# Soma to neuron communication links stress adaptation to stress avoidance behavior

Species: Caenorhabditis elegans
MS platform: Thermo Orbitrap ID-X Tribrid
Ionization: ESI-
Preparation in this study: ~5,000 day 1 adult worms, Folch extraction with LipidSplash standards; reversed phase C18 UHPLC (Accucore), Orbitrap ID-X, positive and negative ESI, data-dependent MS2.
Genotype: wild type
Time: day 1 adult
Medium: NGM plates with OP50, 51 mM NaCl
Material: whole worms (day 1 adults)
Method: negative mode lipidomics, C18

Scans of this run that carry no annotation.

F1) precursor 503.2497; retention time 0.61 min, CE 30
       mz Abund (%)
 389.9028        73
 362.4243        71
 196.1633        75
  59.0138       100

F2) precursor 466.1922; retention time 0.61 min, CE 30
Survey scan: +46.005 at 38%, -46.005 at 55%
       mz Abund (%)
 302.1870        38
 176.1755        36
  61.9885       100

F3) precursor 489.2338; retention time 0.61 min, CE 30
       mz Abund (%)
 304.1721        64
 113.0614        88
  89.0897        64
  59.0136       100

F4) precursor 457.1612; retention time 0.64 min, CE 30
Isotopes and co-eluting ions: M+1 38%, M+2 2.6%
       mz Abund (%)
 307.8899         3
 136.0402       100
  76.9980         3
  59.0138        30

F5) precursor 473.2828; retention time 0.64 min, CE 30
       mz Abund (%)
 473.2831        54
  61.9880         2
  59.0138       100

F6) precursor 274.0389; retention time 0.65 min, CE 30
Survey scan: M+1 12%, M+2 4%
       mz Abund (%)
 274.0392       100
 190.8488         4
 118.0937         3
  59.0140         6

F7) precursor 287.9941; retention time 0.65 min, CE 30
       mz Abund (%)
 227.9747        18
  59.0138       100

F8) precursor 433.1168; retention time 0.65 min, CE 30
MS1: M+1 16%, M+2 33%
       mz Abund (%)
 172.6084        40
 119.7551        39
  61.9885        41
  59.0138       100
  58.3619        37

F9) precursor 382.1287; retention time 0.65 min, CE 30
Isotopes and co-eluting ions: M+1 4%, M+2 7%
       mz Abund (%)
 177.6100         7
  61.9882       100
  54.6304         6

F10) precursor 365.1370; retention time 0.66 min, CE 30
       mz Abund (%)
 306.1054        74
 242.9871        80
 207.5340        78
 184.5878        84
 133.2794        79
  59.1148        75
  59.0135       100

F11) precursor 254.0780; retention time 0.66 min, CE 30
       mz Abund (%)
 254.0765        40
 218.1036       100
 117.1599        38

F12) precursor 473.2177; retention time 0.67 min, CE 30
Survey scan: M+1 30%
       mz Abund (%)
  59.0138       100

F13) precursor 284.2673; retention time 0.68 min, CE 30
       mz Abund (%)
 284.2675       100
 168.3120        11
  74.8309        10
  59.0139        40

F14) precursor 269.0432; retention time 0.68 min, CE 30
       mz Abund (%)
 214.1523        49
 173.0090        94
 172.1829        46
 119.9866        41
 118.1094        43
 112.9881        70
  99.0089        74
  92.9280       100
  72.9935        52
  59.0138        85

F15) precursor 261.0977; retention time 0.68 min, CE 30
       mz Abund (%)
 254.6178        17
 152.0489        23
 108.1987        17
  59.0139       100

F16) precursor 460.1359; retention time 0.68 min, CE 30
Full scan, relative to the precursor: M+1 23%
       mz Abund (%)
 352.5965        16
 267.7227        13
 226.6372        13
  92.3259        13
  89.8884        14
  61.9884       100

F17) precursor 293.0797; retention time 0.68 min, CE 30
       mz Abund (%)
 238.2350        46
 193.1593        56
 169.1451        38
 119.9472       100
  59.0138        52

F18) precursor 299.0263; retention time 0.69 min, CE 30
       mz Abund (%)
 299.0262       100
 282.9966        35
 217.0018        22
 177.8273        12
 133.8506        11
  59.0138        43

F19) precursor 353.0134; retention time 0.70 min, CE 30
       mz Abund (%)
 325.2246        56
 299.0258       100
 134.8562        47
  61.9882        83

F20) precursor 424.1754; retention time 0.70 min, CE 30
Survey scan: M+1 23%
       mz Abund (%)
 325.7277         8
  61.9882       100
  56.0114         7

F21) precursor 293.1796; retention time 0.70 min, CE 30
       mz Abund (%)
 293.1792       100
 209.2653        16
 119.9473        26
  61.9883        25

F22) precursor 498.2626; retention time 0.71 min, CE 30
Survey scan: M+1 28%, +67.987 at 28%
       mz Abund (%)
 498.2612        89
  85.7329        28
  61.9883       100

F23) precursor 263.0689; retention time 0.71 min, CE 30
       mz Abund (%)
 263.0656       100
 206.3582        60
 193.1250        93
  68.2506        53
  59.0140       100
  55.4921        60

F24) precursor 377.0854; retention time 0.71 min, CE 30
       mz Abund (%)
 338.7309        41
 150.1051        34
  61.9883       100
  59.0139        45

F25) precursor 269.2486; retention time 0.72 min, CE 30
       mz Abund (%)
 269.2496       100
  59.0138        23

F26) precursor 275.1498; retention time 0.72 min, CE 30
       mz Abund (%)
 275.1521        58
 146.6912        22
  75.7085        24
  59.0138       100

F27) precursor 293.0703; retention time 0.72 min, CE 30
       mz Abund (%)
 293.0686       100
 256.2345        22
 211.0901        21
 193.1613        24
 151.8999        19
 129.0557        23
  59.0140        34

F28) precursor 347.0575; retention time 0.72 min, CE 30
       mz Abund (%)
 123.1910        15
 117.4382        16
 115.0398        14
  87.0452        23
  59.0138       100

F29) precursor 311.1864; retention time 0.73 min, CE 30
       mz Abund (%)
  59.0140       100

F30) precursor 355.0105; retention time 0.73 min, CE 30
       mz Abund (%)
 277.1226       100
 186.8329        17
  92.9279        27
  59.0140        50
